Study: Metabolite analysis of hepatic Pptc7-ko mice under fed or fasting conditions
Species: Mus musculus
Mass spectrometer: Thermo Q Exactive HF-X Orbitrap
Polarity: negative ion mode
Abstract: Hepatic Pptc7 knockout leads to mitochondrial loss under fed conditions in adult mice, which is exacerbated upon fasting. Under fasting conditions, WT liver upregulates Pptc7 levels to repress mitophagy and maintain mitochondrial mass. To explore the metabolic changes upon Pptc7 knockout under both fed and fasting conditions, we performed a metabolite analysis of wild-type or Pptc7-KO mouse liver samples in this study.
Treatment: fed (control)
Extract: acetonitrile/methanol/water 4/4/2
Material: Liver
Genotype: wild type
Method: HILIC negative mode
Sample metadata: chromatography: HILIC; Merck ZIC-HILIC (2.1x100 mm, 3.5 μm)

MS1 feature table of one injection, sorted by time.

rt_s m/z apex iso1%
606 124.7164 6.1e5 -
606 231.9916 5.7e5 -
606 123.3027 4.9e5 -
606 106.9799 1.8e6 -
606 521.0330 1.1e6 -
606 250.0190 1.0e6 -
606 999.1094 1.0e6 -
606 253.0562 6.0e5 -
606 80.9557 5.5e5 -
607 874.0957 3.4e6 27
607 123.6682 2.3e6 -
607 124.3449 2.2e6 -
607 124.6476 8.4e5 -
607 150.0220 3.6e6 -
607 374.0362 1.5e6 -
607 123.5953 1.2e6 -
607 125.9765 5.7e5 -
608 81.9521 3.1e6 -
608 123.3711 9.8e5 -
608 196.0278 9.4e5 -
608 248.7659 8.5e5 -
608 123.3033 6.9e5 -
608 249.2739 6.7e5 -
608 411.9833 4.9e5 -
608 93.9713 4.8e5 -
608 80.9641 1.0e6 -
608 125.9100 8.1e5 -
608 128.0065 7.0e5 -
608 126.0928 5.9e5 -
609 330.1303 3.4e6 13
609 452.1378 2.3e6 -
609 337.0775 1.3e6 -
609 433.1130 8.3e5 -
609 360.0868 6.8e5 -
609 348.5027 6.4e5 -
610 314.0994 2.5e6 -
610 661.1043 2.4e6 22
610 119.9750 1.8e6 -
610 84.9501 1.4e6 -
610 347.6658 9.7e5 -
610 231.9917 9.6e5 -
610 340.0674 7.8e5 -
610 786.1190 7.3e5 -
610 330.0768 6.6e5 -
610 272.1137 5.6e5 -
610 114.0550 3.3e6 -
610 116.0707 2.6e6 -
610 433.0565 2.1e6 -
610 308.0984 1.3e6 -
610 508.1285 1.3e6 -
610 309.0753 9.8e5 -
610 292.0860 5.5e5 -
610 426.0641 5.4e5 -
610 431.5867 5.2e5 -
610 432.0483 4.9e5 -
611 136.8906 2.4e6 -
611 131.0340 2.3e6 -
611 128.0343 2.3e6 -
611 158.9382 2.3e6 -
611 305.0448 1.8e6 -
611 161.9127 1.8e6 -
611 264.0405 1.2e6 -
611 123.9011 9.8e5 -
611 103.0026 9.7e5 -
611 135.8938 8.8e5 -
612 191.0190 1.7e6 -
612 364.0817 1.4e6 13
612 137.9856 7.4e5 -
612 146.0813 6.5e5 -
612 132.8992 5.1e5 -
612 368.0630 2.8e6 11
612 295.0601 1.9e6 -
612 286.3699 1.2e6 -
612 594.0618 1.0e6 -
612 365.1348 8.2e5 -
612 390.0341 6.4e5 -
612 308.0423 6.1e5 -
612 194.9963 6.0e5 -
613 133.0133 2.1e6 -
613 241.0114 1.9e6 -
613 285.7460 1.8e6 -
613 273.1090 1.7e6 12
613 309.0829 1.5e6 11
613 595.1094 1.4e6 20
613 136.0065 1.2e6 -
613 117.9277 7.8e5 -
613 239.0227 7.2e5 -
613 135.9441 7.2e5 -
613 468.0110 5.2e5 -
614 202.0714 2.5e6 -
614 201.0249 1.7e6 13
614 168.9803 1.6e6 -
614 234.0438 1.2e6 -
614 378.1041 9.8e5 16
614 538.0029 7.9e5 -
614 239.0769 6.1e5 -
614 154.8755 5.6e5 -
614 414.1067 9.0e5 -
614 540.0536 5.8e5 -
615 446.1099 1.1e6 17
